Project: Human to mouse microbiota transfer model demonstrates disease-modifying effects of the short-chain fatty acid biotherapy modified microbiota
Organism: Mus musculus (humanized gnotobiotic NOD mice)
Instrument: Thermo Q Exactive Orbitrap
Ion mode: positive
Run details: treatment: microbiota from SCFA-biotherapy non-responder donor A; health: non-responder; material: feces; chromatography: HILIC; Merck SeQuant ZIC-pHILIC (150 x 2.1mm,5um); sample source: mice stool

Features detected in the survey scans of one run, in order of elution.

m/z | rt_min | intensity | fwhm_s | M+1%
343.1859 | 15.70 | 2.3e6 | 17 | -
398.1325 | 15.70 | 2.0e6 | 16 | -
264.6192 | 15.70 | 1.8e6 | 14 | 29
417.1889 | 15.70 | 1.6e6 | 15 | -
273.0610 | 15.70 | 1.6e6 | 16 | -
195.0295 | 15.72 | 4.0e6 | 16 | 18
296.0982 | 15.72 | 3.3e6 | 17 | 27
382.1725 | 15.72 | 3.3e6 | 22 | -
246.1089 | 15.72 | 3.2e6 | 16 | -
290.0874 | 15.73 | 3.7e6 | 17 | 14
272.1359 | 15.73 | 1.4e6 | 16 | -
134.0814 | 15.75 | 4.0e6 | 16 | -
309.1813 | 15.75 | 1.6e6 | 14 | -
324.1292 | 15.76 | 3.1e6 | 21 | -
342.1667 | 15.76 | 2.3e6 | 16 | -
258.1196 | 15.76 | 1.1e6 | 14 | -
429.0948 | 15.78 | 2.9e6 | 21 | 27
406.1470 | 15.78 | 1.6e6 | 22 | -
389.1179 | 15.80 | 2.2e6 | 19 | 26
347.1931 | 15.80 | 1.1e6 | 17 | -
269.1863 | 15.81 | 4.1e6 | 32 | 15
317.1454 | 15.81 | 1.8e6 | 22 | -
176.0910 | 15.81 | 1.7e6 | 12 | -
235.0928 | 15.81 | 1.2e6 | 17 | -
367.1136 | 15.83 | 2.2e6 | 16 | -
222.6142 | 15.83 | 1.6e6 | 13 | -
458.2257 | 15.83 | 1.4e6 | 11 | -
444.2211 | 15.84 | 1.5e6 | 12 | -
176.0673 | 15.84 | 1.1e6 | 13 | -
115.0867 | 15.86 | 1.7e6 | 15 | -
296.1611 | 15.86 | 1.6e6 | 16 | -
399.1447 | 15.87 | 4.0e6 | 20 | 17
177.1002 | 15.87 | 2.2e6 | 15 | -
298.1038 | 15.89 | 5.1e6 | 26 | -
113.0710 | 15.89 | 3.9e6 | 16 | -
354.1660 | 15.89 | 2.1e6 | 14 | 29
360.1704 | 15.89 | 1.9e6 | 41 | -
244.1660 | 15.89 | 1.8e6 | 52 | -
144.1022 | 15.89 | 1.4e6 | 32 | -
244.2023 | 15.90 | 3.8e6 | 21 | 16
233.1248 | 15.90 | 2.2e6 | 15 | -
176.0781 | 15.90 | 1.7e6 | 5 | -
225.1238 | 15.90 | 1.4e6 | 16 | -
232.0819 | 15.90 | 1.1e6 | 16 | -
264.1712 | 15.92 | 1.7e6 | 20 | -
273.1372 | 15.92 | 1.2e6 | 14 | -
114.1027 | 15.92 | 1.1e6 | 16 | -
176.1286 | 15.93 | 1.5e6 | 10 | -
209.1402 | 15.93 | 1.4e6 | 15 | -
370.1727 | 15.95 | 5.1e6 | 17 | -
127.0686 | 15.95 | 3.4e6 | 14 | -
339.1542 | 15.95 | 2.0e6 | 15 | -
330.1186 | 15.95 | 1.3e6 | 17 | -
434.2148 | 15.96 | 3.4e6 | 17 | -
118.0613 | 15.96 | 2.6e6 | 14 | -
366.1303 | 15.96 | 1.6e6 | 14 | -
452.1764 | 15.96 | 1.2e6 | 18 | -
100.0757 | 15.96 | 1.1e6 | 18 | -
261.1562 | 15.98 | 1.9e6 | 17 | -
334.1616 | 15.98 | 1.5e6 | 21 | -
278.1867 | 15.98 | 1.1e6 | 18 | -
132.0658 | 15.99 | 2.1e6 | 27 | -
275.1726 | 15.99 | 2.0e6 | 16 | -
221.0774 | 15.99 | 1.8e6 | 25 | -
486.1824 | 15.99 | 1.7e6 | 30 | -
492.1931 | 16.01 | 2.1e6 | 38 | -
209.6066 | 16.01 | 1.4e6 | 11 | -
368.1820 | 16.01 | 1.1e6 | 28 | -
266.1867 | 16.04 | 1.7e6 | 26 | -
200.6012 | 16.04 | 1.2e6 | 11 | -
260.1361 | 16.05 | 2.1e6 | 15 | -
418.2036 | 16.05 | 1.6e6 | 14 | -
233.1501 | 16.07 | 4.6e6 | 17 | 12
472.2082 | 16.08 | 2.5e6 | 37 | -
382.0831 | 16.08 | 1.3e6 | 32 | -
335.1584 | 16.08 | 1.2e6 | 25 | -
373.1597 | 16.08 | 1.2e6 | 20 | -
253.1187 | 16.08 | 1.1e6 | 16 | -
314.1843 | 16.10 | 1.5e6 | 16 | -
390.1999 | 16.10 | 1.3e6 | 26 | -
307.0963 | 16.10 | 1.2e6 | 11 | -
248.0883 | 16.10 | 1.2e6 | 17 | -
319.1619 | 16.12 | 3.3e6 | 18 | -
271.1288 | 16.12 | 2.6e6 | 13 | -
399.1763 | 16.12 | 1.3e6 | 21 | 39
433.1936 | 16.12 | 1.1e6 | 17 | -
257.1501 | 16.13 | 5.0e6 | 21 | 14
286.1765 | 16.13 | 2.4e6 | 15 | 21
387.1992 | 16.13 | 1.2e6 | 19 | -
295.1050 | 16.15 | 1.3e6 | 17 | -
291.1684 | 16.15 | 1.1e6 | 16 | -
417.1858 | 16.16 | 2.9e6 | 27 | -
246.1273 | 16.16 | 1.8e6 | 76 | -
515.2732 | 16.16 | 1.5e6 | 24 | -
351.1762 | 16.18 | 3.1e6 | 50 | -
291.1539 | 16.18 | 2.6e6 | 18 | -
326.0495 | 16.19 | 3.5e6 | 107 | -
295.1658 | 16.19 | 1.1e6 | 20 | -
261.1446 | 16.21 | 2.1e6 | 13 | -
407.2294 | 16.21 | 1.8e6 | 17 | -
391.1835 | 16.21 | 1.1e6 | 24 | -
456.2133 | 16.22 | 1.4e6 | 31 | -
361.1593 | 16.24 | 4.9e6 | 17 | -
338.1839 | 16.24 | 1.7e6 | 15 | -
404.2148 | 16.27 | 2.9e6 | 31 | 18
98.0602 | 16.27 | 1.7e6 | 13 | -
289.1640 | 16.29 | 1.8e6 | 15 | -
192.1388 | 16.29 | 1.5e6 | 87 | -
296.1343 | 16.30 | 1.2e6 | 49 | -
232.1660 | 16.30 | 1.2e6 | 15 | -
402.2019 | 16.30 | 1.1e6 | 30 | -
197.0984 | 16.32 | 2.9e6 | 18 | 21
343.1617 | 16.32 | 1.2e6 | 21 | -
358.2088 | 16.32 | 1.1e6 | 15 | -
309.1295 | 16.33 | 1.3e6 | 18 | -
271.1410 | 16.35 | 3.1e6 | 17 | -
172.0721 | 16.36 | 1.2e6 | 16 | -
264.0719 | 16.38 | 1.6e6 | 15 | -
285.1568 | 16.38 | 1.2e6 | 11 | -
262.1518 | 16.39 | 2.7e6 | 14 | -
304.1617 | 16.41 | 2.3e6 | 15 | 24
289.1496 | 16.41 | 1.5e6 | 11 | -
267.1348 | 16.44 | 1.9e6 | 14 | -
234.1454 | 16.44 | 1.7e6 | 15 | -
263.1428 | 16.44 | 1.2e6 | 16 | -
223.0928 | 16.45 | 2.0e6 | 17 | -
300.0956 | 16.45 | 1.7e6 | 14 | -
317.1468 | 16.45 | 1.7e6 | 31 | -
274.1278 | 16.47 | 1.5e6 | 16 | -
361.1845 | 16.47 | 1.4e6 | 13 | 28
278.0875 | 16.49 | 1.4e6 | 22 | -
163.0506 | 16.50 | 2.4e6 | 18 | -
377.1543 | 16.52 | 1.8e6 | 16 | 26
185.0562 | 16.52 | 1.7e6 | 20 | -
190.0116 | 16.52 | 1.5e6 | 17 | -
359.1808 | 16.52 | 1.2e6 | 15 | -
370.2165 | 16.52 | 1.1e6 | 16 | -
531.2679 | 16.53 | 3.9e6 | 30 | 33
329.0983 | 16.53 | 3.5e6 | 13 | -
94.9297 | 16.55 | 5.3e6 | 20 | -
204.1347 | 16.55 | 2.3e6 | 15 | -
148.0971 | 16.56 | 3.1e6 | 49 | -
253.1189 | 16.56 | 1.8e6 | 14 | 30
360.1671 | 16.56 | 1.4e6 | 28 | -
335.1007 | 16.58 | 3.2e6 | 15 | -
491.3002 | 16.58 | 2.3e6 | 68 | -
305.1469 | 16.58 | 1.3e6 | 18 | -
717.4680 | 16.59 | 1.8e6 | 63 | -
296.1973 | 16.59 | 1.7e6 | 27 | -
175.0831 | 16.59 | 1.7e6 | 13 | -
321.1791 | 16.59 | 1.7e6 | 21 | 25
302.1546 | 16.65 | 1.7e6 | 48 | -
160.9018 | 16.67 | 4.2e6 | 59 | -
393.2140 | 16.67 | 2.1e6 | 14 | -
246.1089 | 16.67 | 1.8e6 | 16 | -
96.9279 | 16.67 | 1.2e6 | 47 | -
194.8775 | 16.67 | 1.1e6 | 52 | -
407.2292 | 16.68 | 1.7e6 | 16 | 21
413.2291 | 16.70 | 1.5e6 | 18 | -
146.1655 | 16.73 | 3.5e6 | 112 | -
372.1139 | 16.73 | 1.3e6 | 25 | -
279.2070 | 16.73 | 1.2e6 | 42 | -
308.1712 | 16.76 | 2.2e6 | 24 | -
543.1333 | 16.78 | 4.8e6 | 40 | -
403.2556 | 16.78 | 1.8e6 | 15 | 22
285.1813 | 16.78 | 1.2e6 | 42 | -
429.1276 | 16.79 | 1.1e6 | 13 | -
405.1866 | 16.79 | 1.1e6 | 16 | -
178.8738 | 16.81 | 2.2e6 | 43 | -
257.0902 | 16.84 | 4.6e6 | 15 | 11
132.1022 | 16.84 | 2.7e6 | 27 | -
364.1009 | 16.84 | 1.1e6 | 54 | -
350.1458 | 16.87 | 3.5e6 | 44 | -
347.2294 | 16.87 | 1.4e6 | 16 | -
544.1365 | 16.87 | 1.1e6 | 35 | -
160.1336 | 16.88 | 1.8e6 | 23 | -
372.1921 | 16.90 | 1.6e6 | 20 | 26
285.0965 | 16.91 | 1.4e6 | 15 | -
94.9297 | 16.94 | 5.2e6 | 8 | -
563.2292 | 16.94 | 1.3e6 | 29 | -
584.1595 | 16.96 | 4.0e6 | 27 | 23
250.1482 | 16.96 | 1.2e6 | 26 | -
287.1010 | 16.97 | 2.1e6 | 27 | -
362.1699 | 16.97 | 1.3e6 | 31 | -
435.2100 | 16.97 | 1.2e6 | 13 | -
227.1144 | 16.99 | 2.4e6 | 17 | -
308.1281 | 16.99 | 2.0e6 | 15 | -
346.0838 | 16.99 | 1.2e6 | 14 | -
216.1711 | 16.99 | 1.2e6 | 22 | -
309.0867 | 17.02 | 1.9e6 | 15 | -
279.1555 | 17.03 | 2.3e6 | 26 | -
420.1974 | 17.03 | 1.7e6 | 16 | -
292.1703 | 17.03 | 1.1e6 | 14 | -
272.6586 | 17.05 | 2.1e6 | 43 | -
273.1579 | 17.05 | 1.4e6 | 17 | -
266.1354 | 17.05 | 1.2e6 | 16 | -
302.1716 | 17.05 | 1.1e6 | 22 | -
345.1639 | 17.06 | 1.8e6 | 12 | -
354.1401 | 17.06 | 1.5e6 | 24 | -
235.1291 | 17.06 | 1.2e6 | 13 | -
399.2255 | 17.08 | 2.2e6 | 19 | 26
369.1785 | 17.08 | 1.8e6 | 24 | -
233.1504 | 17.08 | 1.1e6 | 14 | -
705.1853 | 17.10 | 2.2e6 | 31 | -
371.1817 | 17.10 | 1.4e6 | 19 | -
255.1707 | 17.11 | 3.7e6 | 75 | -
654.2455 | 17.11 | 1.9e6 | 52 | -
338.1754 | 17.11 | 1.5e6 | 13 | 21
684.2560 | 17.17 | 5.5e6 | 31 | 28
293.1713 | 17.17 | 4.1e6 | 15 | 17
391.1833 | 17.17 | 3.4e6 | 16 | -
349.1361 | 17.17 | 2.7e6 | 16 | -
816.2988 | 17.19 | 2.9e6 | 28 | 32
421.1937 | 17.19 | 1.4e6 | 27 | -
490.1805 | 17.19 | 1.3e6 | 21 | -
516.2051 | 17.19 | 1.1e6 | 16 | 40
334.1288 | 17.19 | 1.1e6 | 34 | -
287.1428 | 17.19 | 1.1e6 | 36 | -
544.3100 | 17.20 | 1.5e6 | 49 | -
449.2401 | 17.20 | 1.2e6 | 27 | -
485.8193 | 17.23 | 1.2e6 | 28 | -
387.1620 | 17.26 | 1.2e6 | 16 | -
258.0976 | 17.29 | 1.4e6 | 17 | -
453.2062 | 17.31 | 2.5e6 | 39 | -
867.2383 | 17.31 | 1.2e6 | 28 | -
344.1563 | 17.32 | 2.9e6 | 14 | -
302.1354 | 17.32 | 1.1e6 | 18 | -
978.3520 | 17.34 | 1.9e6 | 29 | 47
352.1145 | 17.34 | 1.9e6 | 16 | -
201.1604 | 17.36 | 2.2e6 | 26 | 14
326.1444 | 17.37 | 1.6e6 | 18 | -
365.1675 | 17.39 | 2.5e6 | 22 | -
176.1286 | 17.39 | 1.3e6 | 22 | -
463.2036 | 17.40 | 4.4e6 | 25 | 23
846.3089 | 17.40 | 3.9e6 | 26 | 35
160.0761 | 17.40 | 1.4e6 | 74 | -
367.1445 | 17.42 | 2.9e6 | 40 | -
425.2145 | 17.42 | 1.5e6 | 19 | -
400.2079 | 17.43 | 2.7e6 | 16 | 22
198.1131 | 17.43 | 1.5e6 | 45 | -
277.1514 | 17.45 | 3.8e6 | 15 | -
422.1701 | 17.45 | 2.4e6 | 28 | 31
277.1763 | 17.45 | 2.0e6 | 51 | -
357.1656 | 17.46 | 5.2e6 | 21 | 23
347.1222 | 17.48 | 3.1e6 | 21 | 20
386.1919 | 17.48 | 1.7e6 | 13 | 26
383.1237 | 17.51 | 2.8e6 | 18 | 18
405.2190 | 17.51 | 1.3e6 | 23 | -
162.0764 | 17.52 | 2.5e6 | 75 | -
1008.3624 | 17.52 | 2.3e6 | 28 | 40
200.0560 | 17.52 | 1.2e6 | 23 | -
327.1550 | 17.54 | 2.2e6 | 51 | -
660.2457 | 17.54 | 1.7e6 | 28 | 62
299.1722 | 17.56 | 3.2e6 | 27 | -
216.6491 | 17.56 | 2.0e6 | 16 | -
178.1078 | 17.60 | 1.8e6 | 38 | -
741.2728 | 17.62 | 1.6e6 | 26 | -
160.0972 | 17.63 | 3.7e6 | 42 | -
346.1767 | 17.63 | 2.6e6 | 36 | 23
181.1340 | 17.63 | 1.1e6 | 38 | -
224.1134 | 17.65 | 3.1e6 | 65 | -
243.0747 | 17.66 | 2.6e6 | 13 | -
267.1567 | 17.66 | 1.1e6 | 20 | -
291.1555 | 17.69 | 5.0e6 | 34 | -
390.2004 | 17.71 | 1.7e6 | 56 | -
227.1008 | 17.71 | 1.4e6 | 13 | -
741.7740 | 17.71 | 1.2e6 | 17 | -
675.2508 | 17.73 | 1.2e6 | 24 | -
359.2177 | 17.74 | 2.2e6 | 43 | -
335.1595 | 17.74 | 2.0e6 | 53 | -
553.2251 | 17.74 | 1.2e6 | 18 | -
277.1228 | 17.76 | 1.6e6 | 22 | -
363.1902 | 17.82 | 1.1e6 | 37 | -
822.2979 | 17.82 | 1.1e6 | 18 | -
391.1831 | 17.83 | 4.1e6 | 22 | 25
228.6142 | 17.83 | 1.9e6 | 18 | 29
293.1860 | 17.83 | 1.2e6 | 29 | -
457.2244 | 17.85 | 1.2e6 | 23 | -
379.1831 | 17.86 | 1.4e6 | 24 | -
416.2027 | 17.88 | 1.2e6 | 15 | -
307.1618 | 17.90 | 1.6e6 | 13 | -
756.2767 | 17.90 | 1.1e6 | 26 | -
104.0707 | 17.91 | 1.2e6 | 155 | -
237.1602 | 17.93 | 1.9e6 | 37 | -
295.2019 | 17.94 | 3.5e6 | 31 | 18
381.1083 | 17.96 | 1.6e6 | 16 | -
171.1132 | 17.97 | 1.8e6 | 177 | -
351.1764 | 17.99 | 4.3e6 | 24 | -
148.1578 | 17.99 | 2.2e6 | 6 | -
249.1449 | 17.99 | 1.3e6 | 14 | -
348.1924 | 18.02 | 2.8e6 | 25 | -
295.1503 | 18.02 | 1.3e6 | 30 | -
147.1131 | 18.02 | 1.2e6 | 25 | -
148.1239 | 18.04 | 4.4e6 | 23 | -
302.1349 | 18.04 | 2.5e6 | 16 | -
190.1078 | 18.04 | 2.2e6 | 60 | -
290.1466 | 18.04 | 1.6e6 | 13 | -
148.0841 | 18.04 | 1.2e6 | 24 | -
294.1815 | 18.05 | 5.0e6 | 24 | -
148.1528 | 18.05 | 2.9e6 | 8 | -
148.1813 | 18.07 | 1.7e6 | 16 | -
381.1872 | 18.07 | 1.7e6 | 15 | -
382.0919 | 18.07 | 1.3e6 | 18 | -
149.1309 | 18.10 | 3.5e6 | 20 | -
254.1501 | 18.10 | 3.4e6 | 24 | -
482.2180 | 18.10 | 1.9e6 | 21 | -
200.1287 | 18.10 | 1.7e6 | 30 | -
191.1031 | 18.10 | 1.2e6 | 10 | -
220.1548 | 18.13 | 5.6e6 | 33 | -
148.0879 | 18.13 | 1.4e6 | 24 | -
263.1605 | 18.14 | 3.0e6 | 22 | -
324.6793 | 18.16 | 1.7e6 | 15 | -
343.1866 | 18.16 | 1.4e6 | 34 | -
349.1751 | 18.18 | 1.5e6 | 44 | -
228.1800 | 18.21 | 1.5e6 | 172 | -
188.1763 | 18.22 | 2.3e6 | 279 | -
172.0972 | 18.22 | 1.2e6 | 64 | -
148.1123 | 18.24 | 4.9e6 | 9 | -
116.0820 | 18.24 | 4.6e6 | 51 | -
148.1495 | 18.24 | 3.2e6 | 21 | -
148.1571 | 18.24 | 2.8e6 | 4 | -
234.1128 | 18.24 | 1.1e6 | 41 | -
323.1969 | 18.25 | 3.7e6 | 27 | -
383.1235 | 18.27 | 2.1e6 | 17 | -
229.1552 | 18.27 | 1.8e6 | 25 | -
323.1601 | 18.29 | 2.5e6 | 38 | -
238.1552 | 18.29 | 2.0e6 | 50 | -
475.3260 | 18.29 | 1.2e6 | 85 | -
148.1542 | 18.32 | 2.1e6 | 5 | -
164.0921 | 18.32 | 1.2e6 | 32 | -
290.1720 | 18.33 | 3.8e6 | 31 | 18
152.1073 | 18.35 | 1.4e6 | 29 | -
425.2139 | 18.35 | 1.4e6 | 22 | -
248.1871 | 18.36 | 2.2e6 | 24 | -
246.1551 | 18.36 | 1.2e6 | 25 | -
306.1342 | 18.41 | 1.7e6 | 46 | -
188.1160 | 18.44 | 2.3e6 | 12 | -
211.1446 | 18.46 | 1.7e6 | 81 | -
325.2126 | 18.50 | 1.4e6 | 23 | -
372.1922 | 18.50 | 1.2e6 | 31 | 28
311.1600 | 18.50 | 1.2e6 | 33 | -
334.1768 | 18.52 | 2.1e6 | 25 | -
276.1960 | 18.52 | 1.6e6 | 144 | -
195.1236 | 18.52 | 1.4e6 | 16 | -
245.1559 | 18.55 | 2.7e6 | 18 | 33
315.1916 | 18.55 | 1.1e6 | 49 | -
330.1819 | 18.57 | 2.6e6 | 34 | -
154.0866 | 18.57 | 1.3e6 | 40 | -
251.1760 | 18.60 | 1.5e6 | 45 | -
395.2022 | 18.63 | 1.2e6 | 20 | -
308.1494 | 18.63 | 1.2e6 | 51 | -
393.2024 | 18.66 | 1.8e6 | 37 | -
293.1712 | 18.68 | 2.8e6 | 45 | -
159.1496 | 18.69 | 3.6e6 | 37 | -
369.1295 | 18.69 | 1.9e6 | 29 | -
199.1196 | 18.69 | 1.3e6 | 22 | -
279.1341 | 18.80 | 1.2e6 | 56 | -
106.0864 | 18.82 | 1.5e6 | 31 | -
279.1708 | 18.89 | 2.0e6 | 26 | -
241.1552 | 18.94 | 5.0e6 | 52 | -
266.1868 | 18.94 | 3.5e6 | 51 | -
126.0916 | 18.94 | 2.4e6 | 28 | -
116.0708 | 18.94 | 2.3e6 | 41 | -
143.1182 | 18.96 | 4.1e6 | 32 | -
191.1548 | 18.99 | 1.1e6 | 72 | -
137.1076 | 19.00 | 1.8e6 | 33 | 12
133.0974 | 19.05 | 5.0e6 | 35 | -
281.1864 | 19.08 | 5.3e6 | 28 | 15
183.1134 | 19.08 | 5.0e6 | 34 | 11
309.1450 | 19.10 | 2.8e6 | 34 | -
336.1924 | 19.10 | 1.5e6 | 25 | -
290.1387 | 19.10 | 1.3e6 | 50 | -
217.1916 | 19.11 | 1.3e6 | 31 | -
306.1547 | 19.11 | 1.1e6 | 119 | -
193.1342 | 19.13 | 2.6e6 | 48 | 14
243.1342 | 19.13 | 1.3e6 | 34 | -
345.2023 | 19.19 | 2.9e6 | 34 | -
311.1970 | 19.19 | 2.4e6 | 55 | 17
434.2287 | 19.22 | 1.1e6 | 27 | -
377.1736 | 19.24 | 1.9e6 | 31 | -
157.1340 | 19.24 | 1.4e6 | 27 | -
383.1238 | 19.24 | 1.3e6 | 17 | -
231.1819 | 19.24 | 1.3e6 | 26 | -
388.2081 | 19.36 | 2.6e6 | 27 | -
182.1028 | 19.38 | 2.4e6 | 72 | -
144.9825 | 19.38 | 1.3e6 | 145 | -
270.1816 | 19.38 | 1.2e6 | 35 | -
234.0776 | 19.39 | 2.8e6 | 122 | -
296.1344 | 19.39 | 1.7e6 | 62 | -
351.1557 | 19.39 | 1.4e6 | 39 | -
234.1340 | 19.41 | 1.8e6 | 55 | -
296.1972 | 19.41 | 1.3e6 | 51 | -
253.1746 | 19.47 | 1.2e6 | 18 | -
250.1654 | 19.49 | 2.5e6 | 30 | -
161.1289 | 19.50 | 3.3e6 | 29 | 10
167.1183 | 19.50 | 2.8e6 | 31 | -
354.1550 | 19.50 | 1.9e6 | 41 | -
233.1613 | 19.50 | 1.3e6 | 21 | -
398.2039 | 19.52 | 2.9e6 | 64 | -
351.2508 | 19.54 | 1.3e6 | 73 | -
